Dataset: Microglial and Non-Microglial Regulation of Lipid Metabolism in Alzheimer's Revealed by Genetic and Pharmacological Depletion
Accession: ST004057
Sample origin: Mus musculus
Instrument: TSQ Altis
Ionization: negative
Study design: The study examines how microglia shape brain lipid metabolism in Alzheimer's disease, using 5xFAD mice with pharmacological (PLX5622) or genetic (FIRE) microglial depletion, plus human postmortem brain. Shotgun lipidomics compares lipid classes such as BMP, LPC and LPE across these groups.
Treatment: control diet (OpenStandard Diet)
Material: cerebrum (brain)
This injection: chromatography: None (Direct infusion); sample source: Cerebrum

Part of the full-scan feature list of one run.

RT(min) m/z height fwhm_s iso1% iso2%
0.38 874.5 6.0e4 3 - -
0.38 969.6 5.7e4 3 - -
0.38 857.1 5.5e4 5 - -
0.38 580.9 5.4e4 7 - -
0.38 962.6 5.3e4 3 - -
0.38 638.9 5.3e4 6 - -
0.38 531.7 4.9e4 1 - -
0.38 813.6 4.8e4 9 - -
0.38 657.0 4.6e4 4 - -
0.38 961.4 4.3e4 5 - -
0.38 757.8 4.1e4 3 - -
0.38 923.0 4.1e4 5 - -
0.38 533.3 3.9e4 4 - -
0.38 633.7 3.5e4 3 - -
0.38 859.0 3.4e4 4 - -
0.38 981.9 3.3e4 6 - -
0.38 848.6 4.3e5 5 41 25
0.38 738.5 2.8e5 6 43 -
0.38 722.5 2.1e5 5 - -
0.38 808.1 1.2e5 7 - -
0.38 785.4 1.0e5 4 - -
0.38 523.9 1.0e5 14 - -
0.38 524.7 9.9e4 7 - -
0.38 520.9 9.5e4 7 - -
0.38 566.7 9.1e4 4 - -
0.38 562.3 9.0e4 2 46 -
0.38 619.1 8.8e4 5 - -
0.38 518.7 8.6e4 6 - -
0.38 672.1 8.3e4 4 - -
0.38 568.0 8.1e4 3 - -
0.38 909.5 8.0e4 2 - -
0.38 530.8 7.8e4 10 - -
0.38 528.7 7.7e4 5 - -
0.38 525.7 7.5e4 6 - -
0.38 572.7 7.5e4 4 - -
0.38 570.9 7.0e4 8 - -
0.38 565.5 6.8e4 4 - -
0.38 800.5 6.8e4 4 70 -
0.38 576.6 6.5e4 4 - -
0.38 908.7 6.2e4 3 - -
0.38 861.7 6.1e4 4 - -
0.38 519.7 6.1e4 4 - -
0.38 512.8 5.8e4 8 - -
0.38 622.8 5.7e4 7 - -
0.38 577.8 5.5e4 6 - -
0.38 575.8 5.4e4 2 - -
0.38 859.7 5.0e4 2 - -
0.38 895.8 4.9e4 4 56 -
0.38 917.7 4.9e4 4 - -
0.38 905.0 4.7e4 3 - -
0.38 949.8 4.5e4 4 - -
0.38 569.8 4.2e4 6 - -
0.38 945.9 3.2e4 5 - -
0.39 885.6 1.1e6 6 53 14
0.39 890.7 1.7e5 2 54 -
0.39 524.3 1.4e5 7 - -
0.39 675.5 1.1e5 5 61 -
0.39 786.5 1.0e5 4 - -
0.39 839.6 9.8e4 11 - -
0.39 736.4 9.5e4 4 - -
0.39 782.7 8.4e4 2 - -
0.39 606.7 7.6e4 4 - -
0.39 731.5 7.3e4 3 63 -
0.39 906.6 7.1e4 4 72 -
0.39 506.1 6.6e4 4 - -
0.39 682.4 6.5e4 5 - -
0.39 504.8 6.3e4 7 - -
0.39 683.1 6.1e4 8 - -
0.39 905.6 5.8e4 6 - -
0.39 674.1 5.0e4 3 - -
0.39 617.9 5.0e4 5 - -
0.39 511.0 4.9e4 7 - -
0.39 898.4 4.6e4 2 - -
0.39 897.6 4.3e4 3 - -
0.39 828.6 4.3e4 8 - -
0.39 509.9 3.7e4 5 - -
0.39 894.8 3.3e4 5 - -
0.40 686.5 2.4e6 6 41 8
0.40 794.6 7.8e5 3 48 -
0.40 726.5 5.1e5 6 44 -
0.40 728.6 4.1e5 6 40 -
0.40 684.5 3.8e5 5 38 -
0.40 796.6 3.5e5 7 55 -
0.40 844.6 2.8e5 3 48 -
0.40 846.6 2.4e5 3 33 -
0.40 789.6 2.3e5 5 - -
0.40 742.5 2.3e5 4 60 -
0.40 679.5 1.6e5 4 38 -
0.40 787.6 1.2e5 3 - -
0.40 725.5 1.2e5 4 - -
0.40 673.4 1.2e5 3 - -
0.40 718.6 8.4e4 6 70 -
0.40 665.1 7.1e4 3 - -
0.40 683.6 6.6e4 3 - -
0.40 803.5 6.5e4 6 - -
0.40 629.4 6.3e4 5 - -
0.40 843.6 6.1e4 4 - -
0.40 681.4 6.0e4 3 - -
0.40 691.2 5.8e4 4 - -
0.40 575.0 5.6e4 3 - -
